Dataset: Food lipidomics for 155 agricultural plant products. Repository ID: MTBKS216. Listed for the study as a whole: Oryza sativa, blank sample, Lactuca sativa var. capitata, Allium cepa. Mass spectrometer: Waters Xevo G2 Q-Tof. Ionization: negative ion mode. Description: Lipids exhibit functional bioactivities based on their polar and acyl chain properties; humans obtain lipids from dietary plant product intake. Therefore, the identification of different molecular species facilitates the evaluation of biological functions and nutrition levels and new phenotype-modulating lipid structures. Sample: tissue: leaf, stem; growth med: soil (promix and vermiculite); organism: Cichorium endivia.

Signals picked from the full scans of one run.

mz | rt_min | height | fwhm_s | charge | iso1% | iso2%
219.847 | 13.94 | 3.2e2 | 4 | - | - | -
695.475 | 13.94 | 2.4e2 | 2 | - | - | -
341.044 | 13.94 | 2.0e2 | 1 | - | - | -
184.948 | 13.94 | 2.0e2 | 2 | - | - | -
109.041 | 13.95 | 5.6e2 | 10 | - | - | -
174.956 | 13.95 | 1.9e2 | 2 | - | - | -
693.446 | 13.95 | 2.0e2 | 2 | - | - | -
206.973 | 13.96 | 3.2e2 | 2 | - | - | -
219.842 | 13.96 | 3.0e2 | 2 | - | - | -
166.911 | 13.96 | 2.3e2 | 2 | - | - | -
234.763 | 13.96 | 1.8e2 | 2 | - | - | -
136.862 | 13.97 | 3.4e2 | 3 | - | - | -
168.906 | 13.97 | 2.0e2 | 1 | - | - | -
322.724 | 13.98 | 1.8e2 | 2 | - | - | -
176.841 | 13.99 | 7.0e2 | 3 | - | - | -
187.863 | 13.99 | 2.9e2 | 3 | - | - | -
257.818 | 13.99 | 1.9e2 | 2 | - | - | -
180.840 | 14.00 | 6.0e2 | 7 | - | - | -
160.841 | 14.00 | 4.0e2 | 1 | - | - | -
106.043 | 14.00 | 2.0e2 | 2 | - | - | -
278.738 | 14.00 | 2.1e2 | 2 | - | - | -
178.979 | 14.01 | 3.1e2 | 2 | - | - | -
210.950 | 14.02 | 5.3e2 | 2 | - | - | -
174.957 | 14.02 | 2.1e2 | 3 | - | - | -
695.469 | 14.02 | 1.9e2 | 3 | - | - | -
256.961 | 14.02 | 1.6e2 | 2 | - | - | -
194.083 | 14.02 | 1.5e2 | 1 | - | - | -
184.922 | 14.02 | 1.6e2 | 2 | - | - | -
322.712 | 14.03 | 2.3e2 | 2 | - | - | -
228.984 | 14.03 | 1.7e2 | 2 | - | - | -
219.845 | 14.03 | 2.5e2 | 1 | - | - | -
180.837 | 14.03 | 4.4e2 | 2 | - | - | -
276.737 | 14.03 | 1.8e2 | 2 | - | - | -
141.865 | 14.03 | 1.6e2 | 3 | - | - | -
260.931 | 14.04 | 3.4e2 | 2 | - | - | -
187.863 | 14.05 | 3.8e2 | 2 | - | - | -
232.768 | 14.05 | 3.1e2 | 2 | - | - | -
141.871 | 14.05 | 2.0e2 | 2 | - | - | -
278.739 | 14.06 | 2.8e2 | 2 | - | - | -
341.048 | 14.06 | 2.7e2 | 1 | - | - | -
144.881 | 14.06 | 2.5e2 | 2 | - | - | -
176.844 | 14.06 | 7.1e2 | 5 | - | - | -
299.001 | 14.06 | 1.6e2 | 2 | - | - | -
187.858 | 14.06 | 1.6e2 | 4 | - | - | -
160.844 | 14.07 | 2.6e2 | 1 | - | - | -
106.039 | 14.07 | 2.5e2 | 3 | - | - | -
232.763 | 14.07 | 2.0e2 | 2 | - | - | -
203.938 | 14.07 | 1.6e2 | 2 | - | - | -
219.846 | 14.07 | 4.1e2 | 3 | - | - | -
206.975 | 14.07 | 2.8e2 | 2 | - | - | -
174.955 | 14.07 | 1.8e2 | 2 | - | - | -
137.008 | 14.08 | 3.2e2 | 2 | - | - | -
210.950 | 14.08 | 6.0e2 | 4 | - | - | -
144.880 | 14.08 | 4.0e2 | 1 | - | - | -
197.809 | 14.08 | 3.8e2 | 1 | - | - | -
234.766 | 14.09 | 4.0e2 | 2 | - | - | -
195.812 | 14.09 | 1.9e2 | 1 | - | - | -
134.865 | 14.10 | 7.0e2 | 7 | - | - | -
178.978 | 14.10 | 2.3e2 | 1 | - | - | -
341.058 | 14.10 | 2.2e2 | 2 | - | - | -
134.038 | 14.10 | 1.5e2 | 2 | - | - | -
178.985 | 14.10 | 1.7e2 | 3 | - | - | -
295.047 | 14.10 | 1.7e2 | 4 | - | - | -
206.971 | 14.11 | 2.0e2 | 1 | - | - | -
210.899 | 14.11 | 3.0e2 | 2 | - | - | -
671.456 | 14.11 | 2.8e2 | 2 | - | - | -
695.480 | 14.11 | 2.7e2 | 1 | - | - | -
341.049 | 14.12 | 3.1e2 | 2 | - | - | -
274.747 | 14.12 | 2.4e2 | 2 | - | - | -
162.838 | 14.12 | 2.2e2 | 4 | - | - | -
232.764 | 14.13 | 2.4e2 | 4 | - | - | -
160.841 | 14.14 | 4.5e2 | 5 | - | - | -
162.842 | 14.14 | 2.2e2 | 4 | - | - | -
276.737 | 14.14 | 1.8e2 | 2 | - | - | -
136.864 | 14.14 | 3.2e2 | 6 | - | - | -
109.042 | 14.15 | 4.3e2 | 3 | - | - | -
278.739 | 14.15 | 3.3e2 | 3 | - | - | -
141.870 | 14.15 | 2.0e2 | 4 | - | - | -
182.922 | 14.15 | 6.1e2 | 11 | - | - | -
180.843 | 14.15 | 4.1e2 | 5 | - | - | -
137.010 | 14.16 | 3.3e2 | 1 | - | - | -
197.809 | 14.16 | 2.4e2 | 3 | - | - | -
320.721 | 14.16 | 2.2e2 | 4 | - | - | -
178.974 | 14.17 | 3.4e2 | 1 | - | - | -
695.463 | 14.17 | 2.2e2 | 3 | - | - | -
205.942 | 14.17 | 1.8e2 | 2 | - | - | -
322.702 | 14.17 | 2.5e2 | 1 | - | - | -
219.843 | 14.18 | 4.0e2 | 2 | - | - | -
180.839 | 14.18 | 7.2e2 | 5 | - | - | -
144.878 | 14.18 | 2.8e2 | 1 | - | - | -
180.921 | 14.19 | 5.2e2 | 2 | - | - | -
695.463 | 14.20 | 2.2e2 | 3 | - | - | -
109.040 | 14.20 | 5.3e2 | 2 | - | - | -
162.838 | 14.20 | 1.8e2 | 2 | - | - | -
180.844 | 14.21 | 3.9e2 | 3 | - | - | -
187.860 | 14.21 | 2.7e2 | 1 | - | - | -
228.982 | 14.22 | 2.5e2 | 2 | - | - | -
106.039 | 14.22 | 1.5e2 | 3 | - | - | -
322.717 | 14.23 | 3.6e2 | 2 | - | - | -
174.954 | 14.23 | 2.0e2 | 1 | - | - | -
166.908 | 14.23 | 2.6e2 | 1 | - | - | -
318.716 | 14.23 | 1.6e2 | 2 | - | - | -
121.042 | 14.23 | 1.6e2 | 1 | - | - | -
106.042 | 14.23 | 1.6e2 | 4 | - | - | -
221.848 | 14.25 | 2.9e2 | 2 | - | - | -
256.951 | 14.25 | 1.5e2 | 1 | - | - | -
197.808 | 14.25 | 2.8e2 | 2 | - | - | -
106.043 | 14.26 | 2.3e2 | 1 | - | - | -
187.863 | 14.27 | 2.4e2 | 3 | - | - | -
693.463 | 14.27 | 1.8e2 | 3 | - | - | -
162.841 | 14.27 | 2.6e2 | 3 | - | - | -
278.742 | 14.27 | 1.8e2 | 1 | - | - | -
256.955 | 14.27 | 1.7e2 | 1 | - | - | -
180.924 | 14.27 | 7.0e2 | 12 | - | - | -
106.043 | 14.28 | 2.6e2 | 2 | - | - | -
695.470 | 14.28 | 1.5e2 | 3 | - | - | -
141.869 | 14.29 | 2.3e2 | 1 | - | - | -
134.868 | 14.29 | 6.8e2 | 5 | - | - | -
232.764 | 14.29 | 2.7e2 | 2 | - | - | -
160.841 | 14.29 | 1.6e2 | 4 | - | - | -
176.842 | 14.30 | 7.0e2 | 9 | - | - | -
320.722 | 14.30 | 5.1e2 | 1 | - | - | -
256.958 | 14.31 | 2.5e2 | 1 | - | - | -
230.765 | 14.31 | 2.0e2 | 2 | - | - | -
324.718 | 14.31 | 1.7e2 | 2 | - | - | -
671.474 | 14.32 | 2.1e2 | 3 | - | - | -
219.842 | 14.32 | 4.1e2 | 3 | - | - | -
182.956 | 14.32 | 3.3e2 | 2 | - | - | -
109.042 | 14.33 | 5.4e2 | 1 | - | - | -
182.919 | 14.33 | 4.7e2 | 1 | - | - | -
182.922 | 14.34 | 5.1e2 | 1 | - | - | -
206.978 | 14.34 | 4.0e2 | 1 | - | - | -
136.866 | 14.34 | 2.4e2 | 2 | - | - | -
184.950 | 14.34 | 2.1e2 | 2 | - | - | -
221.838 | 14.34 | 2.3e2 | 1 | - | - | -
276.743 | 14.34 | 3.9e2 | 2 | - | - | -
162.840 | 14.35 | 3.0e2 | 1 | - | - | -
232.765 | 14.35 | 2.0e2 | 4 | - | - | -
174.959 | 14.35 | 2.6e2 | 5 | - | - | -
136.053 | 14.35 | 2.5e2 | 2 | - | - | -
166.908 | 14.35 | 2.3e2 | 2 | - | - | -
695.460 | 14.36 | 3.3e2 | 1 | - | - | -
671.477 | 14.37 | 3.6e2 | 1 | - | - | -
132.868 | 14.38 | 4.1e2 | 3 | - | - | -
322.721 | 14.38 | 2.4e2 | 4 | - | - | -
144.882 | 14.38 | 2.0e2 | 3 | - | - | -
178.979 | 14.39 | 1.8e2 | 3 | - | - | -
206.975 | 14.39 | 2.5e2 | 2 | - | - | -
137.008 | 14.40 | 1.9e2 | 2 | - | - | -
278.737 | 14.40 | 1.7e2 | 3 | - | - | -
295.049 | 14.40 | 1.6e2 | 2 | - | - | -
160.840 | 14.40 | 4.6e2 | 1 | - | - | -
203.937 | 14.40 | 2.0e2 | 1 | - | - | -
184.949 | 14.41 | 2.1e2 | 2 | - | - | -
134.868 | 14.41 | 4.9e2 | 5 | - | - | -
219.846 | 14.41 | 5.3e2 | 1 | - | - | -
210.946 | 14.41 | 4.3e2 | 2 | - | - | -
176.841 | 14.42 | 7.0e2 | 3 | - | - | -
106.045 | 14.42 | 1.8e2 | 2 | - | - | -
136.863 | 14.42 | 3.7e2 | 1 | - | - | -
144.879 | 14.42 | 3.0e2 | 1 | - | - | -
221.844 | 14.42 | 1.9e2 | 4 | - | - | -
146.938 | 14.42 | 1.5e2 | 2 | - | - | -
341.055 | 14.43 | 2.6e2 | 4 | - | - | -
169.875 | 14.43 | 2.2e2 | 2 | - | - | -
178.980 | 14.43 | 2.4e2 | 1 | - | - | -
232.764 | 14.43 | 2.0e2 | 4 | - | - | -
195.811 | 14.44 | 2.4e2 | 3 | - | - | -
693.447 | 14.44 | 1.8e2 | 4 | - | - | -
180.925 | 14.45 | 3.8e2 | 1 | - | - | -
187.866 | 14.45 | 2.8e2 | 2 | - | - | -
252.995 | 14.45 | 1.9e2 | 2 | - | - | -
187.859 | 14.45 | 4.8e2 | 2 | - | - | -
182.838 | 14.45 | 1.7e2 | 2 | - | - | -
221.838 | 14.46 | 2.1e2 | 3 | - | - | -
278.742 | 14.46 | 1.9e2 | 2 | - | - | -
219.851 | 14.46 | 2.6e2 | 1 | - | - | -
